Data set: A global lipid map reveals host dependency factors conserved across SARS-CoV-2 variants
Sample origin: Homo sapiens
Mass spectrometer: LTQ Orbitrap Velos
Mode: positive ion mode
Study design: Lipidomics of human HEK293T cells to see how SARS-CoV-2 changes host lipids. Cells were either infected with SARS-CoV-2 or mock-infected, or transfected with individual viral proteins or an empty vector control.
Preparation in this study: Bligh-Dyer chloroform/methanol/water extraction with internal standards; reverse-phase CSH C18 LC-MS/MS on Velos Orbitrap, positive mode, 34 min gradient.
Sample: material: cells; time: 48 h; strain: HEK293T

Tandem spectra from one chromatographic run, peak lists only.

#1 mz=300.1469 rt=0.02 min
200.1944 23
225.2542 62
271.3043 48
281.1356 26
282.3045 606
283.2508 999
290.7297 150

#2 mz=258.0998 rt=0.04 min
95.9746 12
111.9350 12
129.1241 11
149.0591 14
164.9217 11
167.0544 12
172.9822 12
200.9525 12
205.1809 13
258.0971 999

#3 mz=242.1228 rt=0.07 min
81.0688 795
156.9929 947
160.0834 155
167.0389 999
207.1070 538

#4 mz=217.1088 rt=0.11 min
111.1376 47
155.0522 717
158.1279 91
173.0476 710
193.1164 66
199.1475 999

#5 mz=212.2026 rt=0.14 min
54.9509 90
72.1046 999
130.1703 86
136.0469 418
140.1448 172
153.0923 116
179.1988 87
180.1823 323
194.1993 379
195.1678 998

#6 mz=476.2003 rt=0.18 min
221.1147 102
295.2005 26
309.3240 27
358.1890 29
369.1412 311
394.0916 41
457.8940 117
459.1342 999

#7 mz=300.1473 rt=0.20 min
129.1350 75
159.1523 140
202.1483 108
214.2682 111
228.2531 195
257.2839 53
281.2837 71
282.2410 283
283.3449 999

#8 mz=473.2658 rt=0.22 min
311.2606 319
387.9753 730
388.9806 211
390.9294 204
413.0227 204
422.8004 367
441.3339 845
454.3878 422
455.2968 999
456.4199 326

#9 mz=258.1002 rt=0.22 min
106.0648 16
108.9784 13
129.1205 11
129.8298 20
177.9557 14
215.1404 13
258.0965 999

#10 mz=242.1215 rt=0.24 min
102.0606 97
106.0564 58
111.0999 137
136.1737 206
157.0217 270
161.1406 184
207.1066 263
223.2279 59
224.1685 999
225.1604 920

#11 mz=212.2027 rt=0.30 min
136.1587 740
141.1345 552
148.1667 98
152.1978 526
153.1602 867
170.0292 155
179.2076 189
180.1701 292
194.0312 999
195.1855 455

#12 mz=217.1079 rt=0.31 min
111.1390 101
117.0412 183
125.1655 112
129.1584 94
133.1716 90
155.1467 865
157.0354 36
158.0649 37
173.1800 999
199.2342 820
